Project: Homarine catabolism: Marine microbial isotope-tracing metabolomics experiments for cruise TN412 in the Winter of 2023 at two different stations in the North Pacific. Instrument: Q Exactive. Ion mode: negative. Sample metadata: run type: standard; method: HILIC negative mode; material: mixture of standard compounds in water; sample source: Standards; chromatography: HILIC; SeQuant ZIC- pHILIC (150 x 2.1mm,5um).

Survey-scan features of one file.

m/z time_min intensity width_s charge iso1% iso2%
185.083 10.54 1.3e5 15 - - -
187.062 10.54 1.2e5 12 - - -
165.077 10.54 1.0e5 18 - - -
120.019 10.54 9.6e4 17 - - -
164.082 10.54 9.2e4 17 - - -
142.040 10.54 9.1e4 15 - - -
164.046 10.54 8.9e4 17 - - -
174.067 10.54 8.8e4 12 - - -
139.050 10.54 7.6e4 22 - - -
200.057 10.54 6.6e4 15 - - -
115.029 10.54 6.5e4 15 - - -
115.050 10.54 6.4e4 21 - - -
211.073 10.54 5.7e4 9 - - -
93.045 10.54 5.7e4 19 - - -
72.992 10.54 5.1e4 7 - - -
61.001 10.60 3.6e5 43 - - -
97.003 10.60 3.0e5 13 - - -
138.030 10.60 8.6e4 22 - - -
61.004 10.60 6.0e4 6 - - -
134.046 10.62 9.8e4 20 - - -
110.035 10.63 3.3e5 7 - - -
94.040 10.63 9.1e4 6 - - -
197.016 10.63 6.6e4 10 - - -
84.044 10.63 6.6e4 15 - - -
137.046 10.63 6.6e4 6 - - -
112.039 10.63 6.4e4 28 - - -
114.030 10.63 6.4e4 15 - - -
188.057 10.63 6.3e4 12 - - -
76.003 10.63 5.9e4 19 - - -
179.057 10.63 5.1e4 10 - - -
230.105 10.63 4.8e4 6 - - -
61.017 10.66 1.9e5 6 - - -
256.947 10.70 5.2e4 19 - - -
134.960 10.73 9.1e4 21 - - -
61.004 10.73 5.0e4 6 - - -
132.983 10.74 4.8e5 78 - - -
81.045 10.76 1.8e5 7 - - -
124.051 10.76 1.3e5 7 - - -
172.976 10.76 8.7e4 25 - - -
186.078 10.77 1.7e5 4 - - -
133.040 10.77 8.9e4 5 - - -
201.078 10.77 5.2e4 5 - - -
141.001 10.79 8.1e4 32 - - -
156.000 10.80 5.6e4 6 - - -
208.950 10.80 4.9e4 33 - - -
76.990 10.82 2.9e5 51 - - -
61.017 10.83 3.3e5 6 - - -
142.050 10.90 3.3e5 10 - - -
200.041 10.90 1.0e5 9 - - -
61.027 10.90 7.5e4 43 - - -
182.043 10.90 5.2e4 9 - - -
132.056 10.91 3.8e5 4 - - -
68.013 10.91 3.1e5 4 - - -
82.029 10.91 2.4e5 5 - - -
145.051 10.91 2.3e5 4 - - -
136.051 10.91 1.9e5 4 - - -
111.055 10.91 1.4e5 4 - - -
93.008 10.91 6.3e4 10 - - -
108.056 10.91 5.7e4 5 - - -
151.039 10.91 5.5e4 87 - - -
258.032 10.91 5.0e4 6 - - -
116.071 10.93 1.5e5 10 - - -
99.008 10.96 7.3e4 14 - - -
95.975 10.97 9.7e4 131 - - -
76.969 10.99 3.7e5 9 - - -
243.036 10.99 1.2e5 11 - - -
61.002 10.99 1.0e5 4 - - -
301.027 10.99 6.3e4 11 - - -
214.080 11.00 1.4e5 24 - - -
225.038 11.03 5.6e4 8 - - -
61.017 11.05 2.8e5 17 - - -
217.072 11.05 5.6e4 9 - - -
61.017 11.09 2.6e5 6 - - -
94.034 11.09 5.5e4 9 - - -
91.029 11.11 5.1e5 6 - - -
132.056 11.11 4.4e5 9 - - -
92.024 11.11 2.5e5 4 - - -
121.051 11.11 2.5e5 4 - - -
105.045 11.11 2.4e5 6 - - -
120.056 11.11 2.4e5 8 - - -
131.035 11.11 2.3e5 4 - - -
130.040 11.11 2.1e5 6 - - -
189.076 11.11 2.1e5 10 - - -
118.040 11.11 1.9e5 4 - - -
134.035 11.11 1.6e5 19 - - -
133.051 11.11 1.6e5 4 - - -
123.055 11.11 1.4e5 26 - - -
107.024 11.11 1.2e5 6 - - -
147.067 11.11 1.2e5 7 - - -
162.066 11.11 1.1e5 6 - - -
175.062 11.11 1.0e5 4 - - -
177.078 11.11 8.0e4 9 - - -
149.046 11.11 6.3e4 9 - - -
167.057 11.11 5.1e4 12 - - -
214.081 11.12 1.1e5 27 - - -
118.050 11.14 2.2e5 10 - - -
109.040 11.17 5.4e5 8 - - -
76.969 11.17 3.4e5 9 - - -
65.013 11.17 3.3e5 4 - - -
145.051 11.17 2.5e5 8 - - -
68.013 11.17 2.1e5 13 - - -
148.051 11.17 1.8e5 8 - - -
81.045 11.17 1.6e5 7 - - -
163.062 11.17 1.6e5 10 - - -
122.035 11.17 1.5e5 6 - - -
136.051 11.17 1.5e5 8 - - -
171.067 11.17 1.5e5 5 - - -
66.008 11.17 1.4e5 11 - - -
157.051 11.17 1.3e5 5 - - -
110.035 11.17 1.2e5 5 - - -
159.067 11.17 1.2e5 8 - - -
150.066 11.17 1.2e5 8 - - -
90.009 11.17 1.2e5 8 - - -
186.078 11.17 9.0e4 8 - - -
65.997 11.17 8.2e4 23 - - -
138.066 11.17 7.9e4 9 - - -
121.040 11.17 6.7e4 9 - - -
144.056 11.17 6.2e4 11 - - -
96.056 11.17 5.6e4 27 - - -
134.071 11.17 5.6e4 8 - - -
158.030 11.19 5.9e4 8 - - -
61.017 11.25 1.5e5 5 - - -
250.093 11.26 1.2e5 13 - - -
89.023 11.28 1.9e5 18 - - -
80.964 11.36 4.4e5 27 - - -
115.003 11.36 1.6e5 15 - - -
132.056 11.37 3.2e5 4 - - -
145.051 11.37 2.3e5 5 - - -
80.916 11.37 1.1e5 5 - - -
78.918 11.37 1.0e5 4 - - -
147.067 11.37 9.8e4 16 - - -
146.071 11.37 9.1e4 11 - - -
96.959 11.37 8.3e4 7 - - -
108.056 11.37 5.2e4 8 - - -
107.035 11.44 3.9e5 4 - - -
92.024 11.44 1.7e5 4 - - -
82.029 11.44 1.4e5 10 - - -
154.061 11.48 4.5e5 19 1 9 -
130.050 11.48 4.1e5 5 - - -
115.039 11.48 1.0e5 17 - - -
61.027 11.48 7.2e4 65 - - -
194.042 11.50 5.5e4 17 - - -
141.001 11.53 9.3e4 28 - - -
76.969 11.55 3.8e5 106 - - -
214.080 11.56 1.4e5 36 - - -
61.004 11.56 6.7e4 7 - - -
212.132 11.56 5.0e4 55 - - -
117.018 11.58 3.3e5 16 - - -
121.028 11.58 1.2e5 100 - - -
258.047 11.58 8.5e4 12 - - -
310.090 11.58 7.7e4 13 - - -
128.034 11.58 4.8e4 13 - - -
82.029 11.59 1.4e5 10 - - -
143.555 11.59 1.2e5 12 - - -
218.067 11.61 1.8e5 12 - - -
197.021 11.61 1.4e5 10 - - -
61.036 11.61 7.5e4 6 - - -
88.039 11.62 4.7e5 12 - - -
318.096 11.62 3.9e5 11 - - -
130.061 11.62 2.2e5 10 - - -
157.051 11.62 8.2e4 7 - - -
78.958 11.62 6.8e4 10 - - -
237.002 11.62 5.9e4 12 - - -
170.041 11.62 5.4e4 10 - - -
171.006 11.64 5.0e5 11 - - -
107.035 11.64 3.8e5 8 - - -
132.056 11.64 2.9e5 6 - - -
91.029 11.64 2.8e5 9 - - -
120.056 11.64 1.6e5 11 - - -
105.045 11.64 1.5e5 6 - - -
131.035 11.64 1.4e5 7 - - -
118.040 11.64 1.2e5 7 - - -
130.040 11.64 1.2e5 7 - - -
133.051 11.64 1.1e5 6 - - -
171.067 11.64 1.1e5 9 - - -
177.078 11.64 7.3e4 6 - - -
107.024 11.64 7.2e4 7 - - -
144.056 11.64 5.6e4 15 - - -
256.095 11.65 1.2e5 13 - - -
61.027 11.65 4.9e4 5 - - -
61.001 11.67 3.0e5 9 - - -
159.067 11.67 7.5e4 13 - - -
109.040 11.76 4.5e5 6 - - -
65.013 11.76 2.2e5 6 - - -
68.013 11.76 2.0e5 6 - - -
92.024 11.76 1.7e5 16 - - -
81.045 11.76 1.4e5 5 - - -
134.035 11.76 1.3e5 5 - - -
163.062 11.76 9.9e4 5 - - -
95.024 11.76 9.5e4 6 - - -
141.000 11.76 8.2e4 6 - - -
133.051 11.76 7.2e4 5 - - -
175.062 11.76 5.8e4 13 - - -
156.000 11.78 7.3e4 10 - - -
143.070 11.78 6.8e4 14 - - -
110.035 11.79 8.5e4 6 - - -
93.008 11.79 6.9e4 5 - - -
188.064 11.84 6.5e4 12 - - -
168.015 11.87 4.8e4 15 - - -
61.017 11.88 2.5e5 5 - - -
